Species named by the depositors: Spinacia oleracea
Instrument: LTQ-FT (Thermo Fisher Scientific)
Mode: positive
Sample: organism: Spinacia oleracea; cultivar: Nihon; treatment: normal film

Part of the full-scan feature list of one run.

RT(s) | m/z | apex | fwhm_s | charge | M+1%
1452 | 695.294 | 1.1e4 | 12 | - | -
1454 | 609.219 | 2.8e4 | 10 | 1 | 30
1454 | 614.300 | 2.0e4 | 25 | - | -
1454 | 873.413 | 1.9e4 | 8 | - | -
1454 | 282.415 | 1.7e4 | 8 | - | -
1454 | 874.243 | 1.5e4 | 10 | - | -
1454 | 869.210 | 9.5e3 | 6 | - | -
1456 | 691.075 | 2.3e4 | 16 | - | -
1456 | 789.796 | 1.8e4 | 12 | - | -
1456 | 915.461 | 1.8e4 | 6 | - | -
1456 | 552.864 | 1.6e4 | 20 | - | -
1456 | 394.909 | 9.1e3 | 25 | - | -
1458 | 552.872 | 1.7e4 | 23 | - | -
1458 | 308.001 | 1.1e4 | 18 | - | -
1458 | 408.609 | 1.0e4 | 8 | - | -
1462 | 812.421 | 1.1e4 | 25 | - | -
1464 | 691.086 | 2.1e4 | 23 | - | -
1464 | 394.913 | 1.5e4 | 12 | - | -
1464 | 502.613 | 1.3e4 | 21 | - | -
1464 | 1382.134 | 1.3e4 | 16 | - | -
1464 | 460.729 | 1.3e4 | 23 | - | -
1464 | 425.288 | 1.2e4 | 23 | - | -
1464 | 541.283 | 1.1e4 | 18 | - | -
1466 | 677.283 | 2.9e4 | 8 | - | -
1466 | 614.310 | 2.0e4 | 13 | - | -
1466 | 691.100 | 1.9e4 | 16 | - | -
1466 | 788.278 | 1.7e4 | 8 | 1 | 33
1466 | 552.881 | 1.5e4 | 8 | - | -
1466 | 394.918 | 1.4e4 | 14 | - | -
1466 | 425.295 | 1.3e4 | 8 | - | -
1466 | 921.441 | 1.3e4 | 18 | - | -
1466 | 502.621 | 1.2e4 | 16 | - | -
1466 | 460.736 | 1.1e4 | 8 | - | -
1466 | 551.854 | 1.1e4 | 25 | - | -
1466 | 368.587 | 8.5e3 | 17 | - | -
1470 | 309.998 | 1.3e4 | 29 | - | -
1472 | 687.214 | 2.6e4 | 9 | 1 | 45
1472 | 714.319 | 2.0e4 | 7 | - | -
1472 | 614.291 | 1.8e4 | 9 | - | -
1472 | 789.797 | 1.4e4 | 9 | - | -
1472 | 552.863 | 1.3e4 | 11 | - | -
1472 | 698.261 | 1.1e4 | 7 | - | -
1472 | 587.125 | 1.1e4 | 7 | - | -
1472 | 1042.307 | 1.1e4 | 7 | - | -
1472 | 308.001 | 1.0e4 | 21 | - | -
1473 | 1025.279 | 1.6e4 | 9 | - | -
1473 | 339.071 | 1.5e4 | 7 | 1 | 24
1473 | 266.233 | 8.4e3 | 25 | - | -
1475 | 552.853 | 1.2e4 | 15 | - | -
1475 | 815.277 | 1.2e4 | 10 | - | -
1477 | 1149.484 | 1.7e4 | 22 | - | -
1477 | 1285.411 | 1.2e4 | 20 | 1 | 63
1479 | 339.072 | 1.3e4 | 8 | 1 | 28
1481 | 1161.239 | 1.7e4 | 8 | 1 | 66
1481 | 1148.483 | 1.5e4 | 22 | 2 | 151
1481 | 715.092 | 1.2e4 | 12 | - | -
1481 | 394.892 | 1.0e4 | 16 | - | -
1481 | 865.645 | 8.3e3 | 10 | - | -
1481 | 1317.514 | 7.7e3 | 16 | 2 | 125
1483 | 614.268 | 2.1e4 | 35 | - | -
1483 | 688.182 | 2.1e4 | 20 | 1 | 44
1483 | 502.586 | 1.4e4 | 30 | - | -
1483 | 394.891 | 1.4e4 | 27 | - | -
1483 | 460.701 | 1.3e4 | 20 | - | -
1483 | 368.565 | 1.0e4 | 18 | - | -
1483 | 699.117 | 9.0e3 | 18 | - | -
1483 | 765.990 | 7.8e3 | 12 | 3 | 119
1483 | 1032.178 | 7.7e3 | 10 | - | -
1485 | 817.220 | 1.1e4 | 8 | - | -
1485 | 731.056 | 1.1e4 | 18 | - | -
1485 | 719.105 | 1.0e4 | 24 | - | -
1487 | 653.301 | 1.5e4 | 14 | 3 | 101
1487 | 691.032 | 1.1e4 | 18 | - | -
1487 | 552.831 | 8.5e3 | 25 | - | -
1487 | 552.817 | 8.2e3 | 10 | - | -
1489 | 607.203 | 2.2e4 | 8 | - | -
1489 | 614.257 | 1.7e4 | 10 | - | -
1489 | 425.260 | 1.1e4 | 8 | - | -
1489 | 502.578 | 1.1e4 | 10 | - | -
1489 | 394.885 | 1.0e4 | 21 | - | -
1491 | 597.240 | 1.6e4 | 8 | - | -
1491 | 1120.732 | 1.1e4 | 15 | - | -
1493 | 755.335 | 1.3e4 | 7 | - | -
1495 | 236.184 | 2.2e4 | 28 | - | -
1495 | 469.354 | 1.0e4 | 9 | - | -
1495 | 812.421 | 1.0e4 | 18 | - | -
1495 | 266.233 | 8.8e3 | 19 | - | -
1497 | 509.130 | 2.5e4 | 7 | - | -
1497 | 350.117 | 2.3e4 | 23 | 1 | 20
1497 | 1123.682 | 2.1e4 | 19 | 1 | 60
1497 | 455.353 | 1.8e4 | 7 | - | -
1497 | 913.481 | 1.7e4 | 7 | - | -
1497 | 541.282 | 1.3e4 | 25 | - | -
1497 | 1139.657 | 1.1e4 | 11 | 1 | 67
1497 | 1149.501 | 9.6e3 | 11 | 1 | 64
1497 | 610.212 | 7.8e3 | 11 | - | -
1499 | 552.843 | 1.7e4 | 30 | - | -
1499 | 261.553 | 1.3e4 | 13 | - | -
1499 | 825.391 | 1.0e4 | 12 | - | -
1501 | 1104.707 | 8.2e3 | 14 | - | -
1502 | 1382.059 | 2.9e4 | 24 | - | -
1502 | 425.270 | 2.8e4 | 7 | - | -
1502 | 1105.665 | 2.7e4 | 7 | - | -
1502 | 921.396 | 2.7e4 | 12 | - | -
1502 | 368.569 | 2.1e4 | 7 | - | -
1502 | 1071.467 | 1.9e4 | 18 | 2 | 99
1502 | 262.055 | 1.2e4 | 10 | - | -
1502 | 368.565 | 1.1e4 | 9 | - | -
1502 | 174.707 | 1.1e4 | 8 | - | -
1502 | 382.029 | 8.2e3 | 26 | - | -
1504 | 425.277 | 2.3e4 | 23 | - | -
1504 | 460.716 | 2.1e4 | 18 | - | -
1504 | 368.574 | 1.4e4 | 23 | - | -
1504 | 381.036 | 1.1e4 | 34 | - | -
1504 | 539.617 | 1.0e4 | 11 | - | -
1504 | 539.591 | 7.8e3 | 15 | - | -
1505 | 502.606 | 2.7e4 | 10 | - | -
1505 | 394.906 | 2.6e4 | 8 | - | -
1505 | 1382.106 | 2.6e4 | 13 | - | -
1505 | 368.579 | 1.9e4 | 6 | - | -
1505 | 348.415 | 1.8e4 | 10 | 3 | 62
1505 | 262.059 | 1.5e4 | 11 | - | -
1505 | 308.001 | 1.2e4 | 29 | - | -
1505 | 359.740 | 1.2e4 | 11 | - | -
1505 | 1333.019 | 1.1e4 | 10 | - | -
1505 | 376.033 | 1.0e4 | 15 | - | -
1505 | 522.619 | 9.0e3 | 10 | - | -
1505 | 359.727 | 8.9e3 | 15 | - | -
1505 | 223.512 | 8.4e3 | 10 | - | -
1505 | 215.842 | 7.7e3 | 10 | - | -
1507 | 425.284 | 2.4e4 | 8 | - | -
1507 | 460.724 | 2.3e4 | 6 | - | -
1507 | 347.077 | 2.2e4 | 11 | - | -
1507 | 174.371 | 2.1e4 | 11 | - | -
1507 | 174.369 | 1.9e4 | 10 | - | -
1507 | 130.779 | 1.1e4 | 8 | - | -
1507 | 327.692 | 1.1e4 | 17 | - | -
1507 | 359.753 | 1.1e4 | 15 | - | -
1507 | 269.795 | 1.1e4 | 12 | - | -
1507 | 249.206 | 8.9e3 | 21 | - | -
1507 | 348.411 | 8.9e3 | 6 | - | -
1507 | 378.030 | 8.6e3 | 17 | - | -
1509 | 614.305 | 3.0e4 | 10 | - | -
1509 | 1062.240 | 2.4e4 | 11 | 1 | 37
1509 | 639.251 | 2.2e4 | 7 | - | -
1509 | 394.916 | 1.7e4 | 8 | - | -
1509 | 368.584 | 1.3e4 | 26 | - | -
1509 | 368.589 | 1.2e4 | 8 | - | -
1509 | 382.030 | 8.7e3 | 21 | - | -
1509 | 235.178 | 8.1e3 | 30 | - | -
1510 | 552.855 | 2.8e4 | 26 | - | -
1510 | 394.901 | 2.2e4 | 18 | - | -
1510 | 502.597 | 2.0e4 | 25 | - | -
1510 | 308.001 | 1.4e4 | 25 | - | -
1514 | 679.299 | 2.0e4 | 8 | - | -
1514 | 994.956 | 1.0e4 | 8 | - | -
1514 | 567.135 | 8.7e3 | 7 | - | -
1515 | 236.184 | 2.3e4 | 18 | - | -
1515 | 692.367 | 2.2e4 | 6 | 1 | 43
1515 | 587.177 | 1.4e4 | 6 | - | -
1515 | 677.283 | 1.1e4 | 6 | - | -
1515 | 610.213 | 9.4e3 | 143 | 1 | 40
1515 | 541.616 | 8.5e3 | 13 | - | -
1517 | 266.233 | 7.6e3 | 11 | - | -
1520 | 350.117 | 2.7e4 | 55 | 1 | 17
1522 | 649.235 | 1.2e4 | 7 | - | -
1523 | 378.030 | 9.0e3 | 15 | - | -
1525 | 541.281 | 1.6e4 | 20 | - | -
1525 | 669.167 | 1.0e4 | 7 | - | -
1525 | 266.233 | 9.2e3 | 21 | - | -
1525 | 818.288 | 7.8e3 | 7 | - | -
1527 | 1140.660 | 9.9e3 | 38 | - | -
1528 | 236.184 | 2.4e4 | 28 | - | -
1530 | 614.308 | 2.1e4 | 14 | - | -
1530 | 552.878 | 1.8e4 | 14 | - | -
1530 | 502.618 | 1.3e4 | 14 | - | -
1530 | 692.367 | 1.1e4 | 7 | - | -
1532 | 451.164 | 2.1e4 | 9 | - | -
1532 | 1120.732 | 1.4e4 | 108 | - | -
1534 | 691.094 | 2.2e4 | 12 | - | -
1534 | 394.916 | 1.4e4 | 12 | - | -
1534 | 460.736 | 1.1e4 | 12 | - | -
1534 | 772.361 | 8.6e3 | 7 | - | -
1535 | 695.294 | 1.8e4 | 10 | 1 | 31
1535 | 1139.656 | 1.8e4 | 35 | - | -
1535 | 616.291 | 9.1e3 | 7 | - | -
1535 | 368.574 | 9.1e3 | 22 | - | -
1537 | 425.297 | 9.9e3 | 16 | - | -
1539 | 614.290 | 2.4e4 | 52 | - | -
1541 | 469.354 | 1.4e4 | 40 | - | -
1541 | 359.735 | 7.8e3 | 14 | - | -
1542 | 1133.505 | 2.3e4 | 15 | 1 | 55
1542 | 381.036 | 1.0e4 | 29 | - | -
1542 | 266.233 | 8.2e3 | 11 | - | -
1546 | 507.104 | 1.9e4 | 8 | 1 | 18
1546 | 763.284 | 1.7e4 | 6 | - | -
1546 | 771.402 | 1.5e4 | 8 | 1 | 54
1546 | 809.398 | 1.2e4 | 15 | - | -
1546 | 382.030 | 9.3e3 | 8 | - | -
1547 | 1147.485 | 2.7e4 | 11 | 1 | 71
1547 | 1013.223 | 2.3e4 | 8 | - | -
1547 | 253.557 | 1.3e4 | 6 | - | -
1547 | 614.270 | 1.2e4 | 15 | - | -
1547 | 1063.968 | 1.2e4 | 8 | - | -
1547 | 1115.390 | 1.1e4 | 8 | 1 | 64
1547 | 460.716 | 8.4e3 | 13 | - | -
1549 | 552.870 | 1.9e4 | 16 | - | -
1549 | 823.376 | 1.6e4 | 11 | 1 | 36
1549 | 394.909 | 1.5e4 | 30 | - | -
1549 | 266.233 | 8.7e3 | 5 | - | -
1550 | 572.265 | 2.5e4 | 8 | - | -
1550 | 691.084 | 2.4e4 | 25 | - | -
1550 | 789.803 | 1.8e4 | 37 | - | -
1550 | 1043.234 | 1.6e4 | 12 | 1 | 60
1550 | 268.561 | 1.2e4 | 5 | - | -
1550 | 394.905 | 8.5e3 | 29 | - | -
1552 | 425.287 | 1.4e4 | 28 | - | -
1552 | 502.610 | 1.3e4 | 30 | - | -
1552 | 460.726 | 1.3e4 | 30 | - | -
1552 | 839.338 | 1.0e4 | 8 | - | -
1552 | 249.206 | 8.9e3 | 43 | - | -
1554 | 691.093 | 2.7e4 | 9 | - | -
1554 | 614.300 | 2.5e4 | 25 | - | -
1554 | 460.731 | 1.6e4 | 20 | - | -
1554 | 425.292 | 1.6e4 | 15 | - | -
1554 | 425.297 | 1.1e4 | 15 | - | -
1554 | 368.587 | 1.1e4 | 18 | - | -
1554 | 886.236 | 9.0e3 | 14 | - | -
1555 | 537.095 | 2.8e4 | 7 | 1 | 27
1555 | 552.874 | 2.5e4 | 17 | - | -
1555 | 789.817 | 2.2e4 | 8 | - | -
1555 | 502.616 | 1.7e4 | 15 | - | -
1555 | 394.912 | 1.3e4 | 12 | - | -
1557 | 1078.477 | 2.6e4 | 12 | 2 | 93
1557 | 614.334 | 2.4e4 | 12 | - | -
1557 | 269.064 | 2.3e4 | 11 | - | -
1557 | 361.092 | 2.2e4 | 9 | - | -
1557 | 691.126 | 2.1e4 | 9 | - | -
1557 | 1090.272 | 2.0e4 | 11 | 1 | 50
1557 | 552.903 | 2.0e4 | 7 | - | -
1557 | 502.639 | 1.8e4 | 7 | - | -
1557 | 394.916 | 1.8e4 | 14 | - | -
1557 | 179.379 | 1.4e4 | 11 | - | -
1557 | 179.043 | 1.2e4 | 14 | - | -
1557 | 179.041 | 1.2e4 | 9 | - | -
1557 | 327.687 | 1.0e4 | 10 | - | -
1557 | 223.515 | 8.7e3 | 12 | - | -
1557 | 357.755 | 8.7e3 | 7 | - | -
1557 | 345.567 | 8.0e3 | 10 | - | -
1559 | 789.836 | 2.6e4 | 5 | - | -
1559 | 552.889 | 2.5e4 | 9 | - | -
1559 | 460.742 | 2.1e4 | 9 | - | -
1559 | 425.302 | 2.0e4 | 10 | - | -
1559 | 394.925 | 2.0e4 | 7 | - | -
1559 | 368.596 | 1.2e4 | 7 | - | -
1561 | 502.624 | 1.3e4 | 27 | - | -
1561 | 588.259 | 9.2e3 | 12 | - | -
1562 | 382.030 | 8.2e3 | 13 | - | -
1564 | 763.284 | 8.3e3 | 7 | - | -
1564 | 378.030 | 7.9e3 | 25 | - | -
1566 | 693.278 | 2.1e4 | 15 | 1 | 38
1566 | 659.273 | 1.2e4 | 7 | - | -
1567 | 541.282 | 2.0e4 | 46 | - | -
1569 | 551.353 | 1.5e4 | 69 | 1 | 34
1571 | 616.291 | 1.9e4 | 9 | - | -
1571 | 595.131 | 1.4e4 | 8 | - | -
1572 | 469.354 | 1.6e4 | 55 | - | -
1576 | 809.397 | 1.9e4 | 20 | - | -
1576 | 789.806 | 1.5e4 | 27 | - | -
1576 | 1105.710 | 1.1e4 | 25 | - | -
1578 | 614.307 | 1.9e4 | 15 | - | -
1578 | 425.296 | 1.3e4 | 19 | - | -
1578 | 921.444 | 1.1e4 | 21 | - | -
1579 | 309.998 | 1.7e4 | 92 | - | -
1579 | 304.640 | 7.9e3 | 30 | - | -
1581 | 350.117 | 2.5e4 | 24 | - | -
1581 | 425.292 | 1.2e4 | 16 | - | -
1583 | 789.793 | 1.4e4 | 7 | - | -
1583 | 1382.114 | 1.1e4 | 22 | - | -
1583 | 1008.614 | 1.0e4 | 7 | - | -
1583 | 614.278 | 9.1e3 | 14 | - | -
1583 | 405.207 | 8.7e3 | 59 | - | -
1583 | 394.901 | 8.4e3 | 11 | - | -
1583 | 691.059 | 8.1e3 | 13 | - | -
1583 | 249.206 | 7.9e3 | 22 | - | -
1585 | 523.109 | 1.2e4 | 49 | - | -
1589 | 1414.653 | 2.0e4 | 9 | - | -
1589 | 691.094 | 1.9e4 | 18 | - | -
1589 | 789.819 | 1.4e4 | 13 | - | -
1589 | 1119.527 | 1.4e4 | 9 | 1 | 53
1589 | 552.884 | 1.3e4 | 27 | - | -
1589 | 381.036 | 1.1e4 | 84 | - | -
1589 | 1382.142 | 1.1e4 | 28 | - | -
1589 | 552.892 | 8.5e3 | 11 | - | -
1590 | 552.867 | 1.5e4 | 18 | - | -
1592 | 350.117 | 2.6e4 | 22 | - | -
1592 | 377.217 | 2.6e4 | 7 | - | -
1592 | 460.723 | 1.1e4 | 30 | - | -
1594 | 781.295 | 9.7e3 | 9 | - | -
1596 | 552.855 | 1.5e4 | 18 | - | -
1596 | 309.998 | 1.4e4 | 20 | - | -
1596 | 1282.610 | 1.4e4 | 7 | - | -
1596 | 679.370 | 1.0e4 | 15 | - | -
1596 | 825.429 | 9.3e3 | 15 | - | -
1598 | 691.051 | 1.6e4 | 9 | - | -
1598 | 614.270 | 1.6e4 | 15 | - | -
1598 | 354.191 | 8.6e3 | 7 | - | -
1599 | 460.707 | 8.2e3 | 13 | - | -
1601 | 691.105 | 1.8e4 | 15 | - | -
1601 | 1139.656 | 1.6e4 | 53 | 1 | 79
1603 | 1124.685 | 2.0e4 | 53 | 1 | 46
1603 | 810.682 | 9.1e3 | 18 | 2 | 51
1605 | 763.283 | 2.8e4 | 9 | 1 | 47
1605 | 611.288 | 2.3e4 | 163 | 1 | 18
1605 | 779.279 | 1.1e4 | 9 | 1 | 43
1605 | 304.640 | 7.6e3 | 9 | - | -
1607 | 308.001 | 1.4e4 | 88 | - | -
1607 | 382.030 | 8.2e3 | 48 | - | -
1609 | 691.061 | 1.5e4 | 18 | - | -
1609 | 425.275 | 1.0e4 | 13 | - | -
1610 | 1263.568 | 1.6e4 | 13 | 1 | 77
1610 | 811.391 | 8.1e3 | 26 | - | -
1612 | 572.265 | 2.3e4 | 7 | - | -
1612 | 614.287 | 2.3e4 | 27 | - | -
1612 | 552.859 | 2.1e4 | 25 | - | -
1612 | 789.798 | 1.7e4 | 12 | - | -
1612 | 394.908 | 1.4e4 | 37 | - | -
1612 | 502.605 | 1.3e4 | 10 | - | -
1612 | 368.579 | 9.6e3 | 11 | - | -
1612 | 249.206 | 8.5e3 | 38 | - | -
1614 | 691.072 | 2.4e4 | 29 | - | -
1616 | 1283.586 | 2.6e4 | 6 | - | -
1616 | 1265.508 | 2.4e4 | 10 | 1 | 73
1616 | 957.473 | 2.0e4 | 8 | - | -
1616 | 552.868 | 1.7e4 | 34 | - | -
1616 | 1105.696 | 1.4e4 | 23 | - | -
1616 | 921.422 | 1.3e4 | 21 | - | -
1616 | 632.789 | 1.3e4 | 8 | - | -
1616 | 962.473 | 1.2e4 | 8 | - | -
1616 | 1443.207 | 9.6e3 | 8 | 2 | 88
1618 | 1119.526 | 2.7e4 | 10 | 1 | 88
1618 | 812.416 | 2.7e4 | 10 | 1 | 19
1618 | 503.338 | 2.2e4 | 10 | 1 | 33
1618 | 394.902 | 1.6e4 | 23 | - | -
1618 | 425.279 | 1.5e4 | 25 | - | -
1618 | 502.601 | 1.4e4 | 45 | - | -
1618 | 680.767 | 1.1e4 | 12 | - | -
1618 | 368.574 | 1.1e4 | 10 | - | -
1620 | 691.052 | 2.4e4 | 10 | - | -
1620 | 614.268 | 2.2e4 | 12 | - | -
1620 | 552.845 | 1.8e4 | 10 | - | -
1620 | 1105.662 | 1.5e4 | 12 | - | -
1620 | 502.585 | 1.3e4 | 19 | - | -
1620 | 394.892 | 1.3e4 | 10 | - | -
1620 | 460.706 | 1.2e4 | 12 | - | -
1620 | 425.267 | 1.2e4 | 36 | - | -
1622 | 236.184 | 2.7e4 | 35 | - | -
1622 | 653.137 | 1.4e4 | 8 | - | -
1622 | 308.001 | 1.2e4 | 16 | - | -
1622 | 551.854 | 1.1e4 | 14 | - | -
1622 | 502.619 | 9.5e3 | 21 | - | -
1622 | 394.916 | 9.4e3 | 21 | - | -
1624 | 614.306 | 1.5e4 | 25 | - | -
1624 | 425.294 | 9.3e3 | 21 | - | -
1624 | 921.447 | 9.0e3 | 16 | - | -
1626 | 680.374 | 2.1e4 | 8 | - | -
1626 | 971.487 | 1.9e4 | 10 | 1 | 43
1626 | 987.481 | 1.8e4 | 10 | 1 | 58
1626 | 1151.543 | 1.8e4 | 8 | - | -
1626 | 309.998 | 1.3e4 | 16 | - | -
1626 | 425.273 | 9.2e3 | 14 | - | -
1628 | 1189.563 | 1.4e4 | 8 | - | -
1628 | 661.360 | 9.3e3 | 12 | - | -
1630 | 552.882 | 1.4e4 | 15 | - | -
1632 | 1382.136 | 1.1e4 | 17 | - | -
1632 | 1102.854 | 9.1e3 | 7 | - | -
1634 | 541.282 | 1.9e4 | 33 | - | -
1634 | 614.318 | 1.7e4 | 11 | - | -
1634 | 394.921 | 1.3e4 | 17 | - | -
1634 | 502.626 | 1.1e4 | 11 | - | -
1634 | 425.299 | 1.0e4 | 11 | - | -
1634 | 460.737 | 9.9e3 | 15 | - | -
1634 | 1232.306 | 9.2e3 | 7 | - | -
1635 | 934.781 | 8.9e3 | 18 | - | -
1637 | 350.117 | 2.5e4 | 48 | - | -
1637 | 616.291 | 1.9e4 | 9 | - | -
1637 | 552.872 | 1.5e4 | 23 | - | -
1637 | 1384.643 | 1.3e4 | 7 | - | -
1637 | 1089.515 | 1.0e4 | 11 | 1 | 51
1637 | 539.596 | 8.4e3 | 31 | - | -
1639 | 469.354 | 1.6e4 | 31 | - | -
1639 | 1003.920 | 1.2e4 | 7 | - | -
1639 | 382.030 | 8.2e3 | 61 | - | -
1641 | 1123.682 | 2.7e4 | 29 | 1 | 74
1641 | 1139.656 | 1.5e4 | 25 | - | -
1641 | 394.894 | 1.3e4 | 11 | - | -
1641 | 502.587 | 1.2e4 | 9 | - | -
1643 | 1382.056 | 1.0e4 | 16 | - | -
1644 | 1088.577 | 1.5e4 | 14 | - | -
1644 | 816.184 | 1.4e4 | 17 | - | -
